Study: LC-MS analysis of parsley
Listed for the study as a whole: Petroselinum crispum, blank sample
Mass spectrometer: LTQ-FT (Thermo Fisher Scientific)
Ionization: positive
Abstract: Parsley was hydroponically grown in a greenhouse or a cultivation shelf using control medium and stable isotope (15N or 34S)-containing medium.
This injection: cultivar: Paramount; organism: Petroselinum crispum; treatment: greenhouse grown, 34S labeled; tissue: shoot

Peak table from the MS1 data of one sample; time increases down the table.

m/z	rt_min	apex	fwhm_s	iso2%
265.0153	9.30	4.9e4	6	-
257.9769	9.33	3.9e4	7	-
267.0128	9.33	2.3e4	9	-
581.6430	9.37	5.6e4	9	-
526.2500	9.37	5.2e4	9	-
650.0692	9.37	5.0e4	7	-
613.9562	9.37	4.4e4	11	-
1381.3456	9.37	4.0e4	6	-
213.0170	9.37	3.8e4	11	-
552.5597	9.37	3.7e4	13	-
1105.0905	9.37	3.0e4	15	-
442.0470	9.37	2.4e4	11	-
480.4915	9.40	3.1e4	15	-
283.0258	9.40	2.3e4	11	-
581.6336	9.43	4.4e4	17	-
192.0617	9.43	2.7e4	15	-
736.7249	9.46	4.9e4	9	-
197.0399	9.46	4.7e4	15	-
151.0347	9.46	4.5e4	8	-
526.2423	9.46	4.0e4	15	-
650.0590	9.46	3.7e4	15	-
502.3193	9.46	2.3e4	17	-
613.9458	9.49	3.5e4	19	-
167.0127	9.49	2.4e4	15	-
241.9994	9.52	8.8e4	19	25
234.9610	9.52	2.4e4	13	-
552.5326	9.56	5.5e4	14	-
381.0606	9.56	3.6e4	17	-
218.9831	9.56	2.8e4	17	-
192.0610	9.59	3.9e4	42	-
650.0470	9.62	1.2e5	17	-
690.6736	9.62	9.2e4	8	-
334.8792	9.62	4.5e4	40	-
1004.5991	9.62	4.3e4	13	-
296.9702	9.65	4.3e4	21	-
197.0403	9.69	7.6e4	27	-
243.0003	9.69	3.2e4	20	-
690.6641	9.72	1.0e5	21	-
442.0300	9.72	6.3e4	30	-
409.2874	9.72	6.3e4	30	-
526.2185	9.72	5.6e4	12	-
502.3041	9.72	4.9e4	15	-
151.0347	9.72	4.8e4	10	-
613.9122	9.72	4.6e4	24	-
381.0627	9.72	4.6e4	34	-
480.4583	9.72	4.4e4	23	-
581.5952	9.72	4.0e4	25	-
439.9317	9.72	3.8e4	28	-
650.0210	9.72	3.6e4	8	-
442.0237	9.72	3.3e4	6	-
151.0353	9.72	3.2e4	23	-
480.4497	9.72	2.4e4	21	-
192.0617	9.75	5.5e4	23	-
394.9731	9.75	3.4e4	24	-
243.9969	9.75	3.4e4	45	-
425.9526	9.75	2.5e4	19	-
526.2501	9.78	9.6e4	11	-
197.0404	9.78	7.9e4	26	-
690.6956	9.78	7.1e4	22	-
480.4875	9.78	6.8e4	26	-
266.0162	9.78	6.1e4	32	-
167.0122	9.78	5.0e4	28	-
381.0777	9.78	3.8e4	24	-
423.9541	9.78	3.7e4	17	-
650.0895	9.78	3.0e4	11	-
1113.4997	9.78	2.7e4	19	-
650.0720	9.81	6.1e4	7	-
442.0481	9.81	5.2e4	26	-
410.9504	9.81	3.7e4	30	-
283.0258	9.81	3.4e4	22	-
448.4255	9.81	2.7e4	15	-
467.9267	9.81	2.6e4	34	-
213.0174	9.84	1.1e5	28	-
480.4696	9.84	1.0e5	43	-
581.6074	9.84	7.0e4	38	-
480.4631	9.84	5.6e4	28	-
650.0281	9.84	5.6e4	45	-
356.4787	9.84	5.2e4	32	-
208.0393	9.84	5.2e4	38	-
167.0127	9.84	5.1e4	26	-
382.4484	9.84	3.8e4	16	-
736.6943	9.84	3.4e4	42	-
243.0003	9.84	3.3e4	16	-
736.7115	9.87	1.1e5	28	-
442.0344	9.87	7.7e4	12	-
789.3318	9.87	7.7e4	40	-
267.0130	9.87	6.7e4	22	-
334.8738	9.87	4.4e4	28	-
255.9439	9.87	4.0e4	13	-
285.9717	9.87	3.0e4	36	-
185.0233	9.87	2.5e4	28	-
241.9995	9.90	9.1e4	13	-
409.2957	9.90	5.7e4	22	-
356.4821	9.90	4.4e4	36	-
369.9242	9.90	4.1e4	36	-
239.9665	9.90	4.0e4	30	-
273.9544	9.90	3.5e4	20	-
613.8614	9.90	3.5e4	26	-
234.9600	9.90	2.4e4	42	-
552.5417	9.93	1.0e5	26	-
